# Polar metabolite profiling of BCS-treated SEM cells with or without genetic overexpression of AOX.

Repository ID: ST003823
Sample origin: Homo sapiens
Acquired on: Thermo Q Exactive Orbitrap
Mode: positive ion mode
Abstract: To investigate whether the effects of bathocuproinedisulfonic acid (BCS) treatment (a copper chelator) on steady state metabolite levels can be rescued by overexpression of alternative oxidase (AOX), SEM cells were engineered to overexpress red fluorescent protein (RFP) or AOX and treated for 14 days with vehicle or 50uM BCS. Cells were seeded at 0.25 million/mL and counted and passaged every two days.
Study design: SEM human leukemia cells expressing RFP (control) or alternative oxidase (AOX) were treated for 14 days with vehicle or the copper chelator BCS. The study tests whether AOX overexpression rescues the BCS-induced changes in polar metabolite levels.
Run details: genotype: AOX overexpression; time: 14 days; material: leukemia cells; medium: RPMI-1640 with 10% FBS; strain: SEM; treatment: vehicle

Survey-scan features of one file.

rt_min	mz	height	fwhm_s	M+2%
7.56	156.074	1.1e6	14	-
7.56	123.044	1.1e6	12	-
7.59	256.092	4.1e6	15	1
7.59	247.092	2.0e6	5	-
7.59	185.092	7.6e5	5	-
7.61	118.086	2.8e6	95	-
7.61	249.107	7.9e5	5	-
7.64	170.092	2.3e6	18	-
7.64	128.070	6.2e5	14	-
7.72	206.102	1.1e6	17	8
7.79	171.112	1.3e6	9	-
7.79	247.092	7.9e5	6	-
7.84	162.112	9.6e6	14	1
7.89	274.103	7.8e5	14	-
7.92	146.117	2.6e6	12	-
8.07	175.107	2.7e6	11	1
8.07	74.096	2.5e6	65	-
8.15	166.053	6.7e6	11	5
8.15	172.067	1.7e6	11	-
8.15	198.088	1.2e6	9	-
8.17	174.039	2.9e6	9	-
8.17	385.126	6.2e5	12	-
8.25	203.066	2.7e6	19	24
8.25	232.081	1.5e6	21	-
8.25	204.086	1.0e6	9	-
8.27	247.057	9.3e6	10	2
8.27	269.039	2.7e6	10	3
8.27	319.003	1.5e6	12	8
8.27	438.098	1.2e6	9	-
8.27	237.107	6.3e5	15	-
8.32	323.010	5.9e6	12	9
8.32	202.034	1.6e6	9	-
8.32	344.992	9.9e5	10	-
8.34	192.050	5.4e7	15	1
8.34	174.039	1.8e7	12	1
8.34	337.029	3.9e6	12	8
8.34	713.060	3.6e6	12	83
8.34	711.063	3.1e6	12	-
8.34	338.048	2.3e6	13	-
8.34	214.032	2.3e6	16	-
8.34	190.034	2.2e6	13	15
8.34	340.045	2.1e6	13	-
8.34	717.054	1.6e6	12	46
8.34	156.029	1.5e6	12	-
8.34	709.065	1.5e6	12	-
8.34	446.051	1.3e6	10	-
8.34	336.051	1.3e6	13	-
8.34	319.018	1.2e6	12	-
8.34	338.340	1.0e6	10	-
8.34	444.054	1.0e6	12	-
8.34	179.040	9.4e5	13	-
8.34	177.043	9.2e5	13	-
8.34	448.048	8.4e5	10	-
8.34	144.029	8.0e5	13	-
8.34	499.055	7.0e5	10	-
8.34	285.046	6.9e5	13	-
8.34	391.051	6.7e5	12	-
8.34	130.050	6.5e5	13	-
8.37	212.095	1.8e7	15	4
8.37	232.042	8.2e6	13	1
8.37	210.060	4.2e6	10	-
8.37	209.076	2.2e6	15	-
8.37	225.071	1.9e6	13	-
8.37	208.045	1.7e6	13	-
8.37	146.044	1.4e6	12	-
8.37	191.066	1.3e6	19	-
8.37	342.042	8.5e5	12	-
8.37	257.076	7.9e5	13	-
8.37	173.055	7.8e5	62	-
8.37	248.016	6.2e5	12	-
8.39	104.070	1.6e6	53	-
8.39	171.112	1.6e6	59	-
8.39	148.060	1.3e6	15	-
8.39	239.138	8.1e5	21	-
8.42	165.087	3.9e6	21	-
8.42	230.026	1.7e6	57	-
8.42	410.071	1.4e6	11	-
8.55	141.999	6.9e5	14	-
8.60	120.065	9.7e6	6	1
8.60	125.076	4.2e6	6	-
8.62	156.076	1.8e6	5	-
8.62	203.066	1.0e6	11	-
8.65	133.068	8.0e5	5	-
8.67	125.076	6.1e6	6	-
8.67	102.055	2.0e6	12	-
8.67	74.060	1.2e6	11	-
8.67	107.065	8.1e5	12	-
8.67	78.067	6.9e5	11	-
8.70	116.070	7.6e5	6	-
8.75	156.076	1.4e7	12	1
8.75	104.107	8.9e6	18	-
8.75	110.071	8.0e5	13	-
8.77	132.065	8.5e7	15	1
8.77	165.087	2.5e7	15	-
8.77	133.068	5.4e6	13	-
8.77	118.079	2.7e6	19	-
8.77	86.060	2.4e6	12	-
8.77	164.084	1.1e6	19	-
8.77	114.055	6.6e5	9	-
8.80	189.196	1.5e6	33	-
8.82	132.076	2.1e7	9	3
8.82	90.055	5.0e6	6	-
8.82	355.066	7.4e5	15	-
8.87	441.160	2.9e7	10	3
8.87	280.091	8.0e5	7	-
8.87	126.021	6.3e5	7	-
8.92	258.109	1.3e8	12	1
8.92	94.062	3.0e6	13	-
8.92	442.126	7.4e5	4	-
8.95	156.076	9.2e6	10	-
8.95	90.055	9.1e6	9	-
8.95	94.062	4.1e6	6	-
8.95	232.042	3.4e6	6	-
8.95	129.065	1.0e6	9	-
8.95	249.107	9.4e5	34	-
8.95	230.026	8.7e5	7	-
8.95	231.097	7.7e5	13	-
8.95	214.032	7.1e5	6	-
8.95	124.999	6.4e5	7	-
8.97	333.084	3.9e7	37	4
8.97	336.088	6.3e6	37	5
8.97	143.056	2.2e6	7	-
8.97	345.054	9.8e5	9	-
8.97	666.127	6.9e5	10	-
9.00	192.050	7.8e6	15	-
9.00	337.029	5.5e6	16	8
9.00	174.039	4.4e6	15	-
9.00	210.060	1.6e6	18	-
9.00	319.018	1.6e6	18	-
9.02	126.022	2.5e7	13	4
9.02	251.036	1.8e6	12	14
9.02	148.003	6.5e5	16	-
9.04	199.021	5.7e6	32	-
9.04	95.012	4.0e6	7	-
9.04	362.058	1.7e6	31	-
9.04	486.069	7.8e5	18	-
9.07	177.039	4.2e7	19	1
9.07	141.018	9.5e6	16	-
9.07	129.018	5.9e6	13	-
9.07	159.028	1.0e6	16	-
9.07	113.023	8.5e5	9	-
9.07	323.093	8.1e5	16	-
9.09	194.065	3.9e6	21	-
9.09	368.080	3.8e6	18	3
9.09	148.060	3.7e6	26	-
9.09	110.027	2.3e6	13	-
9.09	367.003	2.3e6	6	10
9.09	394.076	1.3e6	25	-
9.09	373.035	1.2e6	22	-
9.09	111.007	6.2e5	16	-
9.12	361.055	1.3e7	31	-
9.12	360.059	3.2e6	29	-
9.14	170.057	3.7e7	10	1
9.14	378.081	4.0e6	32	4
9.14	237.005	1.3e6	26	-
9.14	255.016	1.3e6	25	-
9.17	348.068	5.5e6	10	-
9.17	377.085	1.1e6	32	-
9.17	276.997	9.8e5	34	-
9.17	72.080	6.7e5	7	-
9.19	232.081	8.1e5	10	-
9.24	130.049	3.1e8	12	1
9.24	147.076	2.5e8	12	1
9.24	84.044	1.4e7	12	-
9.24	171.076	5.2e6	10	-
9.24	101.071	4.0e6	12	-
9.24	148.073	1.8e6	13	-
9.24	332.560	1.2e6	10	-
9.24	284.028	7.4e5	19	-
9.24	233.076	6.6e5	29	-
9.27	131.047	9.5e5	12	-
9.27	123.055	7.2e5	13	-
9.29	664.112	7.9e6	12	6
9.29	848.123	7.3e5	9	-
9.31	87.055	8.5e6	6	-
9.31	410.071	7.4e5	19	-
9.36	133.060	1.3e8	9	1
9.36	116.034	5.3e6	9	-
9.36	74.023	1.3e6	9	-
9.36	88.039	1.2e6	12	-
9.36	189.196	6.2e5	12	-
9.39	87.055	1.0e7	9	1
9.39	493.109	1.8e6	10	-
9.39	375.038	9.7e5	28	-
9.39	263.086	9.3e5	10	-
9.39	134.057	9.1e5	9	-
9.41	383.037	7.9e6	34	3
9.41	90.055	2.6e6	9	-
9.41	191.066	2.2e6	9	-
9.41	382.040	2.0e6	34	-
9.41	347.070	9.0e5	12	-
9.41	257.076	7.8e5	12	-
9.44	224.076	2.1e6	7	-
9.44	399.010	1.1e6	34	-
9.44	190.070	8.2e5	9	-
9.46	162.076	7.6e6	9	-
9.46	180.086	2.4e6	10	-
9.46	86.060	1.1e6	7	-
9.46	144.065	1.1e6	10	-
9.46	87.044	1.1e6	10	-
9.46	76.039	9.2e5	15	-
9.49	104.070	6.3e6	10	-
9.49	106.050	5.7e6	7	-
9.49	132.065	4.7e6	6	-
9.49	110.057	1.6e6	10	-
9.49	120.065	1.3e6	16	-
9.49	166.070	1.2e6	13	-
9.49	324.090	7.8e5	6	-
9.56	84.044	9.3e6	6	-
9.59	131.117	2.9e6	10	-
9.59	252.107	8.5e5	12	-
9.59	135.101	6.6e5	673	-
9.61	165.087	3.5e6	7	-
9.61	355.066	1.4e6	12	-
9.64	148.060	2.0e8	12	1
9.64	130.050	9.6e7	12	-
9.64	102.055	9.5e6	12	-
9.64	154.074	6.4e6	10	-
9.64	131.053	4.7e6	12	-
9.64	216.062	2.2e6	10	-
9.64	171.076	1.8e6	10	-
9.64	136.063	1.7e6	12	-
9.64	131.033	9.3e5	12	-
9.64	278.086	8.8e5	9	-
9.64	149.057	8.5e5	9	-
9.66	114.091	1.5e6	48	-
9.68	131.118	2.8e6	15	-
9.68	74.096	1.9e6	21	-
9.71	185.070	1.0e6	6	-
9.71	159.076	9.3e5	13	-
9.71	176.103	9.2e5	15	-
9.73	399.142	6.8e6	15	4
9.76	339.106	2.7e6	10	-
9.76	156.042	9.8e5	13	-
9.76	98.983	8.3e5	7	-
9.76	184.141	6.4e5	9	-
9.78	367.137	5.8e7	10	2
9.78	427.103	1.9e6	9	-
9.78	389.119	1.0e6	9	-
9.78	395.158	7.9e5	12	-
9.78	86.096	7.3e5	7	-
9.78	130.159	6.3e5	130	-
9.81	184.073	4.9e8	16	1
9.81	206.055	2.7e6	15	-
9.81	124.999	2.5e6	12	-
9.81	185.070	1.7e6	9	-
9.81	149.065	7.0e5	21	-
9.83	134.044	1.7e6	10	-
9.86	184.080	2.9e6	16	-
9.86	118.086	2.6e6	16	-
9.86	258.109	2.1e6	6	-
9.86	132.065	2.0e6	6	-
9.86	147.076	1.4e6	6	-
9.86	139.055	1.0e6	12	-
9.91	262.050	8.5e6	25	-
9.91	688.127	3.8e6	10	10
9.93	184.066	1.7e6	15	-
9.93	691.130	7.6e5	10	9
9.96	505.068	3.8e7	12	8
9.96	508.071	6.5e6	12	9
9.96	527.050	9.7e5	15	10
10.01	148.060	8.5e6	6	-
10.01	130.050	6.0e6	6	-
10.01	118.086	2.1e6	480	-
10.01	258.109	2.0e6	7	-
10.01	132.065	1.2e6	6	-
10.01	189.196	1.2e6	66	-
10.01	173.021	7.6e5	10	-
10.01	147.076	6.6e5	6	-
10.03	166.070	2.1e7	6	-
10.03	477.079	2.3e6	16	4
10.08	250.091	1.4e6	12	-
10.08	459.068	6.6e5	18	-
10.11	166.071	3.1e7	9	1
10.11	120.065	7.0e5	13	-
10.16	320.059	1.3e6	18	-
10.18	428.034	2.8e6	13	3
10.18	74.096	2.2e6	487	-
10.18	210.060	1.5e6	13	-
10.18	192.050	1.1e6	13	-
10.18	245.112	7.8e5	13	-
10.23	608.087	3.7e6	12	6
10.23	204.086	2.5e6	11	-
10.23	138.055	1.1e6	11	-
10.23	293.097	7.5e5	12	-
10.23	136.061	6.3e5	61	-
10.26	630.065	8.3e5	14	6
10.33	275.087	6.5e5	15	-
10.38	165.087	3.0e6	29	-
10.38	231.097	1.1e6	9	-
10.38	278.086	7.6e5	6	-
10.59	114.091	9.2e5	460	-
10.64	263.123	4.8e6	11	2
10.64	156.076	8.4e5	35	-
10.69	203.052	4.0e6	9	1
10.69	244.078	1.1e6	9	-
10.71	223.074	1.7e6	11	-
10.99	231.010	1.7e6	11	-
10.99	210.060	9.6e5	11	-
10.99	226.055	7.7e5	9	-
11.02	365.080	7.4e5	15	-
11.04	212.095	5.4e6	26	5
11.07	737.989	7.9e5	15	19
11.10	508.001	9.8e6	15	3
11.10	529.970	3.1e6	15	15
11.10	405.007	1.7e6	12	3
11.10	584.086	9.4e5	12	5
11.12	136.061	1.4e6	52	-
11.12	570.995	1.4e6	17	15
11.12	422.034	7.1e5	14	-
11.17	291.129	1.1e6	11	-
11.43	305.096	2.6e6	11	2
11.43	327.078	1.8e6	11	2
11.43	277.102	8.2e5	11	-
11.43	350.154	8.0e5	12	-
11.43	148.060	6.2e5	14	-
11.58	242.641	7.2e5	14	-
11.71	180.086	7.6e5	60	-
12.09	484.974	1.4e6	15	3
12.09	502.001	9.3e5	15	4
12.09	506.943	7.1e5	15	16
12.40	483.989	7.5e5	17	4
12.55	133.097	2.1e6	15	-
12.55	116.070	1.1e6	17	3
12.99	101.071	6.8e5	62	-
13.66	147.112	8.0e5	17	-
13.69	155.127	4.7e6	15	-
13.69	137.103	2.4e6	15	-
13.69	130.086	9.3e5	17	-
13.71	322.075	8.8e6	11	2
13.71	344.057	6.5e6	11	2
13.71	360.031	1.2e6	11	7
13.71	367.132	1.0e6	8	-
13.71	665.124	1.0e6	8	7
13.71	304.065	8.7e5	11	-
14.15	175.118	3.8e7	22	-
14.15	185.127	1.8e7	20	-
14.15	184.123	8.6e5	20	-
17.32	165.087	1.1e6	30	-
17.45	128.953	8.5e5	38	-
17.85	128.948	1.8e6	18	-
17.88	749.792	1.0e6	19	-
17.88	866.751	7.1e5	20	-
17.90	764.729	3.3e6	23	5
17.90	698.758	2.2e6	23	12
17.90	742.751	1.8e6	23	-
17.90	928.752	1.7e6	20	-
17.90	276.913	1.4e6	28	-
17.90	447.847	1.4e6	23	-
17.90	848.710	8.9e5	19	-
17.90	539.846	6.4e5	23	-
17.93	128.953	2.8e8	32	-
17.93	234.917	9.8e7	31	-
17.93	274.909	8.9e7	28	-
17.93	340.880	5.2e7	28	2
17.93	380.872	3.5e7	26	-
17.93	552.810	1.5e7	23	-
17.93	424.862	1.3e7	25	-
17.93	402.880	1.1e7	28	-
17.93	208.938	8.1e6	32	-
17.93	658.770	7.0e6	23	4
17.93	508.844	6.5e6	25	-
17.93	530.827	6.3e6	23	-
17.93	314.901	6.3e6	25	-
17.93	636.787	6.0e6	23	-
17.93	592.826	5.9e6	23	-
17.93	464.880	5.1e6	26	4
17.93	654.824	4.8e6	23	7
17.93	698.785	4.4e6	23	-
17.93	720.768	3.3e6	23	-
17.93	252.927	3.2e6	29	-
17.93	632.841	2.8e6	26	-
17.93	782.767	2.8e6	23	-
17.93	804.752	2.5e6	20	-
17.93	548.864	2.5e6	26	-
17.93	906.769	2.3e6	22	-
17.93	822.787	2.1e6	20	-
17.93	130.957	1.8e6	15	-
17.93	800.804	1.5e6	23	-
17.93	780.794	1.2e6	16	-
17.93	581.835	1.2e6	23	-
17.93	950.729	1.2e6	22	-
17.93	685.821	1.1e6	19	-
17.93	791.785	1.0e6	20	-
17.93	875.766	9.8e5	16	-
17.93	769.802	9.8e5	19	-
17.93	910.717	9.7e5	18	-
17.93	667.789	9.2e5	18	-
17.93	802.777	9.2e5	18	-
17.93	572.801	9.0e5	15	-
17.93	656.797	8.6e5	22	-
17.93	678.760	8.2e5	23	-
17.93	811.796	7.9e5	23	-
17.93	897.751	7.7e5	18	-
17.93	886.758	7.2e5	20	-
17.93	959.748	6.9e5	18	-
17.93	976.659	6.8e5	19	-
17.93	709.777	6.3e5	22	-
17.93	937.771	6.2e5	12	-
17.95	168.945	3.5e7	32	-
